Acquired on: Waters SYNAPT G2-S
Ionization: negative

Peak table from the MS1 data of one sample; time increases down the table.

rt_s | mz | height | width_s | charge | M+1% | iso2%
70 | 301.0682 | 3.2e2 | 1 | - | - | -
70 | 332.0607 | 4.4e2 | 1 | - | - | -
70 | 305.0623 | 3.8e2 | 1 | - | - | -
71 | 166.9107 | 5.4e2 | 13 | - | - | -
71 | 260.9322 | 3.2e2 | 3 | - | - | -
72 | 324.8634 | 3.3e2 | 5 | - | - | -
72 | 332.0591 | 3.2e2 | 2 | - | - | -
72 | 144.9436 | 3.5e2 | 2 | - | - | -
72 | 361.0358 | 4.1e2 | 3 | - | - | -
72 | 150.9828 | 4.1e2 | 2 | - | - | -
73 | 330.8802 | 3.3e2 | 2 | - | - | -
73 | 250.9083 | 5.0e2 | 2 | - | - | -
73 | 258.9158 | 4.2e2 | 2 | - | - | -
73 | 178.9503 | 3.9e2 | 2 | - | - | -
73 | 274.0642 | 4.3e2 | 3 | - | - | -
73 | 481.1427 | 3.8e2 | 3 | - | - | -
74 | 340.8359 | 3.5e2 | 6 | - | - | -
75 | 152.9785 | 6.9e2 | 3 | - | - | -
75 | 226.9109 | 4.2e2 | 8 | - | - | -
75 | 303.0652 | 4.0e2 | 3 | - | - | -
75 | 196.9209 | 3.7e2 | 1 | - | - | -
76 | 150.9158 | 7.4e2 | 10 | - | - | -
76 | 330.0649 | 6.3e2 | 1 | - | - | -
76 | 408.8249 | 3.2e2 | 1 | - | - | -
76 | 341.0158 | 4.7e2 | 5 | - | - | -
76 | 164.9289 | 3.8e2 | 3 | - | - | -
76 | 481.1486 | 3.4e2 | 3 | - | - | -
76 | 276.8972 | 3.9e2 | 9 | - | - | -
76 | 175.9599 | 3.5e2 | 8 | - | - | -
76 | 332.0629 | 3.5e2 | 5 | - | - | -
76 | 232.7640 | 4.3e2 | 9 | - | - | -
76 | 234.7613 | 3.4e2 | 2 | - | - | -
77 | 148.9004 | 4.3e2 | 1 | - | - | -
77 | 341.0116 | 3.3e2 | 1 | - | - | -
77 | 359.0600 | 4.0e2 | 6 | - | - | -
77 | 330.0669 | 4.8e2 | 5 | - | - | -
77 | 336.8589 | 3.8e2 | 1 | - | - | -
78 | 260.9316 | 3.4e2 | 4 | - | - | -
78 | 154.9597 | 4.7e2 | 4 | - | - | -
78 | 388.8761 | 3.6e2 | 3 | - | - | -
78 | 326.9028 | 3.2e2 | 4 | - | - | -
80 | 336.8555 | 3.3e2 | 3 | - | - | -
81 | 231.9464 | 4.2e2 | 1 | - | - | -
81 | 306.9363 | 3.3e2 | 4 | - | - | -
81 | 230.9553 | 7.0e2 | 4 | - | - | -
81 | 481.1462 | 4.5e2 | 4 | - | - | -
82 | 250.9068 | 3.2e2 | 1 | - | - | -
83 | 381.0414 | 6.2e2 | 2 | - | - | -
83 | 379.0462 | 3.5e2 | 2 | - | - | -
83 | 392.8485 | 3.2e2 | 2 | - | - | -
83 | 574.2959 | 3.5e2 | 2 | - | - | -
84 | 330.0661 | 5.4e2 | 3 | - | - | -
84 | 258.9157 | 3.2e2 | 1 | - | - | -
84 | 224.9125 | 5.9e2 | 9 | - | - | -
86 | 283.0579 | 4.8e2 | 2 | - | - | -
87 | 308.8631 | 4.0e2 | 2 | - | - | -
87 | 479.1493 | 3.2e2 | 3 | - | - | -
88 | 152.9786 | 7.4e2 | 6 | - | - | -
88 | 408.0430 | 4.3e2 | 2 | - | - | -
88 | 388.8735 | 3.2e2 | 1 | - | - | -
90 | 408.0408 | 3.6e2 | 4 | - | - | -
90 | 108.9886 | 3.4e2 | 3 | - | - | -
91 | 330.0689 | 4.5e2 | 2 | - | - | -
94 | 260.9321 | 4.0e2 | 4 | - | - | -
95 | 379.0449 | 3.9e2 | 10 | - | - | -
95 | 276.8968 | 4.4e2 | 6 | - | - | -
95 | 361.0351 | 3.8e2 | 6 | - | - | -
96 | 154.9597 | 5.4e2 | 1 | - | - | -
96 | 303.0647 | 3.4e2 | 2 | - | - | -
97 | 509.1445 | 3.4e2 | 7 | - | - | -
97 | 175.9596 | 4.5e2 | 1 | - | - | -
97 | 358.0609 | 8.3e2 | 25 | - | - | -
97 | 336.8592 | 3.1e2 | 4 | - | - | -
97 | 226.9125 | 4.8e2 | 1 | - | - | -
97 | 381.0423 | 4.6e2 | 2 | - | - | -
97 | 332.0628 | 3.7e2 | 2 | - | - | -
98 | 150.9833 | 5.4e2 | 4 | - | - | -
98 | 102.9715 | 3.6e2 | 3 | - | - | -
98 | 409.0379 | 3.4e2 | 6 | - | - | -
98 | 306.9371 | 3.8e2 | 6 | - | - | -
98 | 178.9491 | 3.4e2 | 4 | - | - | -
98 | 156.9554 | 4.2e2 | 4 | - | - | -
100 | 285.0542 | 4.6e2 | 2 | - | - | -
100 | 196.9208 | 3.2e2 | 5 | - | - | -
100 | 114.9886 | 3.7e2 | 2 | - | - | -
100 | 164.9284 | 3.3e2 | 3 | - | - | -
101 | 326.9026 | 3.5e2 | 3 | - | - | -
102 | 136.8631 | 8.1e2 | 3 | - | - | -
102 | 283.0576 | 5.4e2 | 2 | - | - | -
102 | 479.1495 | 4.4e2 | 6 | - | - | -
102 | 312.9093 | 4.1e2 | 7 | - | - | -
102 | 346.8718 | 3.9e2 | 3 | - | - | -
102 | 340.8352 | 3.8e2 | 6 | - | - | -
103 | 288.9363 | 4.8e2 | 2 | - | - | -
103 | 90.9987 | 4.4e2 | 2 | - | - | -
103 | 283.0594 | 6.3e2 | 1 | - | - | -
103 | 348.8700 | 4.3e2 | 5 | - | - | -
107 | 204.1234 | 5.2e2 | 4 | - | - | -
107 | 324.8637 | 4.7e2 | 3 | - | - | -
107 | 308.8643 | 3.2e2 | 5 | - | - | -
107 | 260.9310 | 4.1e2 | 1 | - | - | -
107 | 318.8906 | 3.7e2 | 1 | - | - | -
107 | 196.9206 | 3.5e2 | 4 | - | - | -
107 | 276.8975 | 3.4e2 | 2 | - | - | -
107 | 150.9831 | 4.8e2 | 1 | - | - | -
108 | 381.0422 | 3.8e2 | 2 | - | - | -
108 | 456.8614 | 3.3e2 | 5 | - | - | -
108 | 154.9599 | 4.5e2 | 4 | - | - | -
108 | 361.0362 | 3.5e2 | 4 | - | - | -
108 | 303.0651 | 5.1e2 | 1 | - | - | -
109 | 283.0578 | 4.3e2 | 6 | - | - | -
109 | 114.9887 | 4.4e2 | 2 | - | - | -
109 | 196.9217 | 3.8e2 | 2 | - | - | -
110 | 481.1451 | 5.4e2 | 9 | - | - | -
111 | 324.8622 | 5.4e2 | 2 | - | - | -
111 | 310.9295 | 4.9e2 | 1 | - | - | -
111 | 381.0392 | 3.9e2 | 4 | - | - | -
111 | 341.0138 | 3.5e2 | 2 | - | - | -
111 | 330.0668 | 5.6e2 | 19 | - | - | -
111 | 326.9017 | 3.3e2 | 3 | - | - | -
112 | 359.0581 | 3.8e2 | 6 | - | - | -
112 | 232.7640 | 3.4e2 | 6 | - | - | -
112 | 112.9857 | 3.6e2 | 4 | - | - | -
113 | 150.9159 | 7.0e2 | 3 | - | - | -
114 | 460.8361 | 3.2e2 | 2 | - | - | -
114 | 330.0642 | 4.6e2 | 2 | - | - | -
116 | 276.8962 | 3.2e2 | 8 | - | - | -
116 | 409.0368 | 5.3e2 | 5 | - | - | -
116 | 408.0427 | 4.6e2 | 5 | - | - | -
117 | 150.9155 | 7.8e2 | 6 | - | - | -
117 | 379.0462 | 3.7e2 | 4 | - | - | -
119 | 226.9111 | 4.8e2 | 5 | - | - | -
120 | 196.9208 | 3.2e2 | 4 | - | - | -
120 | 90.9981 | 3.6e2 | 8 | - | - | -
121 | 306.9374 | 3.7e2 | 6 | - | - | -
121 | 358.0601 | 8.9e2 | 4 | 1 | 29 | -
121 | 479.1465 | 5.3e2 | 1 | - | - | -
121 | 224.9126 | 4.9e2 | 5 | - | - | -
121 | 408.0403 | 4.4e2 | 8 | - | - | -
121 | 178.9490 | 3.9e2 | 1 | - | - | -
121 | 150.9823 | 5.0e2 | 2 | - | - | -
122 | 260.9309 | 3.4e2 | 12 | - | - | -
122 | 359.0561 | 3.4e2 | 5 | - | - | -
123 | 379.0450 | 3.9e2 | 6 | - | - | -
124 | 283.0584 | 6.0e2 | 4 | - | - | -
124 | 108.9885 | 3.4e2 | 4 | - | - | -
124 | 358.0624 | 6.8e2 | 2 | - | - | -
124 | 262.9282 | 4.7e2 | 1 | - | - | -
126 | 440.8862 | 4.3e2 | 2 | - | - | -
127 | 310.9306 | 6.0e2 | 1 | - | - | -
128 | 112.9852 | 4.2e2 | 3 | - | - | -
128 | 359.0574 | 3.3e2 | 7 | - | - | -
128 | 136.9495 | 3.2e2 | 2 | - | - | -
128 | 285.0529 | 3.1e2 | 3 | - | - | -
129 | 408.0459 | 5.1e2 | 2 | - | - | -
129 | 102.9710 | 4.1e2 | 1 | - | - | -
129 | 305.0596 | 3.2e2 | 2 | - | - | -
129 | 392.8489 | 4.4e2 | 7 | - | - | -
129 | 318.8930 | 3.6e2 | 2 | - | - | -
129 | 379.0447 | 3.3e2 | 2 | - | - | -
129 | 508.1454 | 7.5e2 | 3 | - | - | -
132 | 378.9172 | 3.9e2 | 3 | - | - | -
132 | 303.0642 | 3.6e2 | 3 | - | - | -
133 | 481.1451 | 4.4e2 | 13 | - | - | -
133 | 90.9985 | 4.8e2 | 1 | - | - | -
133 | 409.0389 | 3.3e2 | 1 | - | - | -
133 | 178.9499 | 3.2e2 | 2 | - | - | -
133 | 280.9393 | 3.7e2 | 2 | - | - | -
134 | 276.8961 | 5.3e2 | 1 | - | - | -
134 | 283.0576 | 4.9e2 | 9 | - | - | -
134 | 288.9352 | 4.2e2 | 1 | - | - | -
134 | 332.0619 | 3.2e2 | 10 | - | - | -
134 | 389.0296 | 3.7e2 | 1 | - | - | -
135 | 359.0577 | 5.2e2 | 2 | - | - | -
135 | 138.9646 | 3.3e2 | 2 | - | - | -
136 | 361.0336 | 3.3e2 | 4 | - | - | -
137 | 152.9803 | 7.7e2 | 3 | - | - | -
137 | 508.1469 | 7.2e2 | 1 | - | - | -
137 | 324.8650 | 3.4e2 | 4 | - | - | -
138 | 434.8697 | 3.4e2 | 2 | - | - | -
138 | 409.0391 | 3.1e2 | 2 | - | - | -
138 | 330.0659 | 6.3e2 | 9 | - | - | -
138 | 175.9591 | 6.1e2 | 3 | - | - | -
139 | 114.9889 | 4.0e2 | 5 | - | - | -
139 | 102.9712 | 4.0e2 | 4 | - | - | -
139 | 262.9299 | 3.8e2 | 2 | - | - | -
140 | 324.8594 | 3.4e2 | 2 | - | - | -
140 | 311.0542 | 9.1e2 | 1 | - | - | -
140 | 162.9828 | 6.2e2 | 12 | - | - | -
140 | 158.9788 | 5.4e2 | 4 | - | - | -
140 | 359.0591 | 3.5e2 | 2 | - | - | -
140 | 361.0351 | 3.2e2 | 5 | - | - | -
142 | 284.9160 | 3.2e2 | 3 | - | - | -
142 | 306.9376 | 4.1e2 | 5 | - | - | -
143 | 150.9830 | 8.0e2 | 2 | - | - | -
143 | 224.9124 | 4.8e2 | 7 | - | - | -
143 | 136.9836 | 7.5e2 | 7 | - | - | -
143 | 508.1460 | 6.6e2 | 4 | - | - | -
143 | 394.8898 | 4.2e2 | 3 | - | - | -
145 | 112.9856 | 4.3e2 | 7 | - | - | -
146 | 330.0629 | 3.4e2 | 5 | - | - | -
147 | 332.0603 | 3.3e2 | 4 | - | - | -
148 | 288.9360 | 5.0e2 | 2 | - | - | -
149 | 280.9393 | 3.8e2 | 2 | - | - | -
149 | 359.0581 | 3.4e2 | 3 | - | - | -
149 | 276.8963 | 3.2e2 | 6 | - | - | -
149 | 226.9110 | 3.7e2 | 10 | - | - | -
149 | 340.8346 | 3.4e2 | 7 | - | - | -
149 | 250.9069 | 3.4e2 | 2 | - | - | -
150 | 408.0426 | 5.1e2 | 2 | - | - | -
150 | 341.0134 | 3.5e2 | 4 | - | - | -
151 | 136.8628 | 4.9e2 | 13 | - | - | -
151 | 311.0531 | 5.8e2 | 8 | - | - | -
151 | 178.9483 | 4.6e2 | 1 | - | - | -
151 | 324.8627 | 4.6e2 | 2 | - | - | -
152 | 318.8938 | 3.6e2 | 6 | - | - | -
152 | 118.9667 | 3.2e2 | 3 | - | - | -
153 | 260.9319 | 4.0e2 | 2 | - | - | -
153 | 481.1442 | 4.6e2 | 1 | - | - | -
153 | 114.9891 | 4.1e2 | 7 | - | - | -
153 | 131.9709 | 3.2e2 | 2 | - | - | -
154 | 226.9107 | 4.4e2 | 2 | - | - | -
154 | 230.9556 | 6.1e2 | 10 | - | - | -
154 | 154.9595 | 5.1e2 | 12 | - | - | -
154 | 248.9602 | 4.1e2 | 2 | - | - | -
155 | 392.8501 | 4.8e2 | 7 | - | - | -
155 | 166.9117 | 4.5e2 | 3 | - | - | -
155 | 440.8892 | 5.5e2 | 3 | - | - | -
156 | 106.9934 | 4.0e2 | 4 | - | - | -
156 | 408.0398 | 3.1e2 | 4 | - | - | -
159 | 260.9314 | 3.6e2 | 2 | - | - | -
160 | 460.8377 | 4.9e2 | 8 | - | - | -
160 | 408.0453 | 3.5e2 | 5 | - | - | -
160 | 316.9475 | 3.8e2 | 5 | - | - | -
162 | 152.9785 | 8.4e2 | 2 | - | - | -
162 | 446.9054 | 3.5e2 | 7 | - | - | -
162 | 408.8206 | 3.8e2 | 3 | - | - | -
163 | 284.9187 | 3.3e2 | 2 | - | - | -
164 | 340.8351 | 4.6e2 | 4 | - | - | -
164 | 178.9487 | 4.0e2 | 4 | - | - | -
164 | 324.8629 | 5.7e2 | 7 | - | - | -
164 | 154.9604 | 4.4e2 | 6 | - | - | -
165 | 330.8800 | 4.5e2 | 1 | - | - | -
165 | 102.9714 | 3.7e2 | 2 | - | - | -
165 | 372.9011 | 4.1e2 | 1 | - | - | -
166 | 331.0597 | 8.6e2 | 8 | 1 | 17 | -
166 | 460.8341 | 3.3e2 | 2 | - | - | -
167 | 398.8665 | 5.8e2 | 3 | - | - | -
167 | 318.8921 | 4.4e2 | 3 | - | - | -
167 | 394.8869 | 5.3e2 | 2 | - | - | -
168 | 136.9841 | 5.6e2 | 2 | - | - | -
168 | 162.9829 | 5.4e2 | 5 | - | - | -
168 | 456.8610 | 5.0e2 | 6 | - | - | -
168 | 148.8999 | 4.2e2 | 5 | - | - | -
168 | 341.0160 | 3.3e2 | 2 | - | - | -
169 | 164.9287 | 3.4e2 | 2 | - | - | -
170 | 408.8215 | 3.8e2 | 7 | - | - | -
170 | 376.8886 | 3.6e2 | 3 | - | - | -
170 | 330.8774 | 3.4e2 | 3 | - | - | -
170 | 460.8367 | 5.3e2 | 4 | - | - | -
170 | 392.8500 | 3.8e2 | 2 | - | - | -
172 | 440.8874 | 4.6e2 | 4 | - | - | -
172 | 340.8346 | 5.3e2 | 7 | - | - | -
172 | 224.9125 | 5.0e2 | 10 | - | - | -
173 | 154.9599 | 5.5e2 | 4 | - | - | -
174 | 408.8219 | 5.0e2 | 2 | - | - | -
174 | 196.9209 | 4.1e2 | 1 | - | - | -
174 | 226.9106 | 4.2e2 | 2 | - | - | -
175 | 288.9370 | 4.1e2 | 2 | - | - | -
175 | 384.9357 | 3.7e2 | 1 | - | - | -
175 | 350.8665 | 3.3e2 | 2 | - | - | -
176 | 388.8721 | 4.7e2 | 4 | - | - | -
176 | 446.9042 | 3.9e2 | 2 | - | - | -
177 | 178.9486 | 3.4e2 | 2 | - | - | -
177 | 175.9592 | 3.8e2 | 2 | - | - | -
177 | 341.0142 | 4.4e2 | 2 | - | - | -
177 | 330.8796 | 4.7e2 | 4 | - | - | -
177 | 520.9088 | 3.5e2 | 1 | - | - | -
178 | 444.8726 | 3.3e2 | 3 | - | - | -
179 | 308.8640 | 3.7e2 | 3 | - | - | -
179 | 318.8924 | 3.9e2 | 3 | - | - | -
180 | 440.8868 | 4.1e2 | 6 | - | - | -
180 | 310.9290 | 6.7e2 | 3 | - | - | -
181 | 446.9048 | 4.9e2 | 1 | - | - | -
181 | 224.9125 | 4.1e2 | 4 | - | - | -
181 | 276.8967 | 3.7e2 | 2 | - | - | -
181 | 524.8457 | 3.4e2 | 3 | - | - | -
181 | 306.9378 | 3.5e2 | 1 | - | - | -
181 | 136.9840 | 5.2e2 | 1 | - | - | -
182 | 392.8507 | 5.0e2 | 9 | - | - | -
182 | 158.9787 | 4.6e2 | 3 | - | - | -
182 | 290.8872 | 3.3e2 | 2 | - | - | -
182 | 318.8949 | 3.3e2 | 3 | - | - | -
182 | 154.9596 | 4.8e2 | 5 | - | - | -
182 | 358.8746 | 4.0e2 | 1 | - | - | -
182 | 408.8224 | 5.7e2 | 1 | - | - | -
182 | 308.8637 | 3.6e2 | 8 | - | - | -
183 | 239.9026 | 5.9e2 | 3 | - | - | -
185 | 134.8658 | 8.0e2 | 6 | - | - | -
185 | 460.8374 | 5.7e2 | 2 | - | - | -
185 | 372.9014 | 3.6e2 | 3 | - | - | -
186 | 132.8682 | 6.6e2 | 14 | - | - | -
186 | 262.8576 | 3.7e2 | 2 | - | - | -
186 | 250.9068 | 4.6e2 | 2 | - | - | -
186 | 544.7942 | 3.5e2 | 1 | - | - | -
187 | 196.9216 | 5.0e2 | 3 | - | - | -
187 | 362.8752 | 3.4e2 | 3 | - | - | -
188 | 331.0582 | 5.3e2 | 2 | - | - | -
188 | 164.9285 | 5.4e2 | 2 | - | - | -
188 | 336.8581 | 3.2e2 | 7 | - | - | -
188 | 524.8482 | 3.8e2 | 6 | - | - | -
189 | 331.0606 | 5.2e2 | 5 | - | - | -
189 | 318.8931 | 3.6e2 | 5 | - | - | -
190 | 330.8796 | 6.7e2 | 7 | - | - | -
190 | 158.9789 | 5.0e2 | 2 | - | - | -
190 | 288.9357 | 3.4e2 | 2 | - | - | -
190 | 273.0614 | 6.2e2 | 2 | - | - | -
190 | 368.8928 | 3.5e2 | 3 | - | - | -
190 | 452.9213 | 3.2e2 | 3 | - | - | -
191 | 114.9886 | 3.2e2 | 4 | - | - | -
191 | 446.9043 | 4.3e2 | 4 | - | - | -
191 | 440.8878 | 4.1e2 | 9 | - | - | -
192 | 612.7838 | 3.4e2 | 2 | - | - | -
192 | 218.9827 | 3.3e2 | 5 | - | - | -
192 | 324.8626 | 4.2e2 | 3 | - | - | -
192 | 156.9554 | 3.7e2 | 1 | - | - | -
192 | 452.9170 | 3.8e2 | 1 | - | - | -
192 | 175.9603 | 3.6e2 | 2 | - | - | -
193 | 376.8825 | 3.5e2 | 1 | - | - | -
193 | 340.8353 | 6.1e2 | 2 | - | - | -
193 | 260.9315 | 4.0e2 | 2 | - | - | -
193 | 528.8236 | 3.8e2 | 1 | - | - | -
193 | 534.8441 | 4.2e2 | 2 | - | - | -
193 | 444.8701 | 3.8e2 | 2 | - | - | -
193 | 307.8555 | 3.3e2 | 3 | - | - | -
193 | 306.9377 | 3.2e2 | 2 | - | - | -
194 | 273.0614 | 4.5e2 | 3 | - | - | -
194 | 145.9306 | 3.6e2 | 2 | - | - | -
194 | 308.8613 | 3.2e2 | 6 | - | - | -
194 | 175.9599 | 3.9e2 | 2 | - | - | -
194 | 276.8968 | 3.9e2 | 1 | - | - | -
194 | 324.8631 | 5.1e2 | 4 | - | - | -
195 | 224.9143 | 4.4e2 | 2 | - | - | -
195 | 226.9117 | 3.7e2 | 5 | - | - | -
195 | 258.9176 | 6.0e2 | 2 | - | - | -
196 | 150.9829 | 4.4e2 | 5 | - | - | -
196 | 162.9829 | 4.2e2 | 8 | - | - | -
196 | 534.8390 | 3.8e2 | 6 | - | - | -
196 | 376.8850 | 5.3e2 | 6 | - | - | -
198 | 184.9510 | 5.4e2 | 8 | - | - | -
198 | 444.8729 | 3.8e2 | 4 | - | - | -
198 | 308.8647 | 3.7e2 | 6 | - | - | -
199 | 152.9801 | 3.2e2 | 3 | - | - | -
199 | 336.8587 | 4.1e2 | 5 | - | - | -
199 | 388.8760 | 4.4e2 | 5 | - | - | -
199 | 476.8057 | 3.6e2 | 2 | - | - | -
200 | 358.8746 | 3.7e2 | 13 | - | - | -
200 | 388.8726 | 4.6e2 | 7 | - | - | -
200 | 196.9204 | 3.7e2 | 8 | - | - | -
200 | 272.8827 | 4.3e2 | 1 | - | - | -
201 | 462.8771 | 3.7e2 | 4 | - | - | -
201 | 239.9029 | 4.1e2 | 3 | - | - | -
201 | 254.9252 | 3.3e2 | 9 | - | - | -
201 | 528.8275 | 3.3e2 | 5 | - | - | -
202 | 341.0144 | 3.5e2 | 2 | - | - | -
202 | 329.0638 | 5.8e2 | 5 | - | - | -
202 | 446.9062 | 4.0e2 | 3 | - | - | -
202 | 146.9612 | 7.6e2 | 2 | - | - | -
202 | 534.8401 | 4.1e2 | 4 | - | - | -
203 | 152.9781 | 4.1e2 | 2 | - | - | -
203 | 230.9555 | 7.2e2 | 3 | - | - | -
203 | 276.8966 | 3.3e2 | 4 | - | - | -
204 | 196.9214 | 5.2e2 | 3 | - | - | -
204 | 452.9213 | 4.7e2 | 5 | - | - | -
204 | 195.9070 | 3.3e2 | 1 | - | - | -
205 | 446.9017 | 5.1e2 | 1 | - | - | -
205 | 582.8790 | 3.6e2 | 4 | - | - | -
205 | 520.9084 | 3.5e2 | 5 | - | - | -
205 | 460.8370 | 5.6e2 | 7 | - | - | -
205 | 318.8936 | 4.2e2 | 6 | - | - | -
206 | 472.8324 | 4.9e2 | 6 | - | - | -
207 | 132.8680 | 7.3e2 | 7 | - | - | -
207 | 273.0618 | 5.9e2 | 2 | - | - | -
207 | 158.9789 | 3.2e2 | 5 | - | - | -
207 | 588.8968 | 3.3e2 | 2 | - | - | -
207 | 528.8230 | 4.0e2 | 2 | - | - | -
208 | 230.9541 | 4.2e2 | 3 | - | - | -
208 | 254.9270 | 3.2e2 | 3 | - | - | -
208 | 308.8632 | 3.3e2 | 9 | - | - | -
209 | 612.7821 | 3.2e2 | 7 | - | - | -
209 | 307.8543 | 3.8e2 | 4 | - | - | -
209 | 152.9791 | 3.8e2 | 1 | - | - | -
210 | 540.8204 | 3.7e2 | 3 | - | - | -
212 | 136.9840 | 4.4e2 | 3 | - | - | -
212 | 368.8893 | 3.7e2 | 4 | - | - | -
213 | 452.9217 | 4.4e2 | 3 | - | - | -
213 | 440.8862 | 3.4e2 | 3 | - | - | -
214 | 358.8739 | 3.5e2 | 1 | - | - | -
214 | 388.8733 | 4.4e2 | 1 | - | - | -
215 | 466.8532 | 6.3e2 | 3 | - | - | -
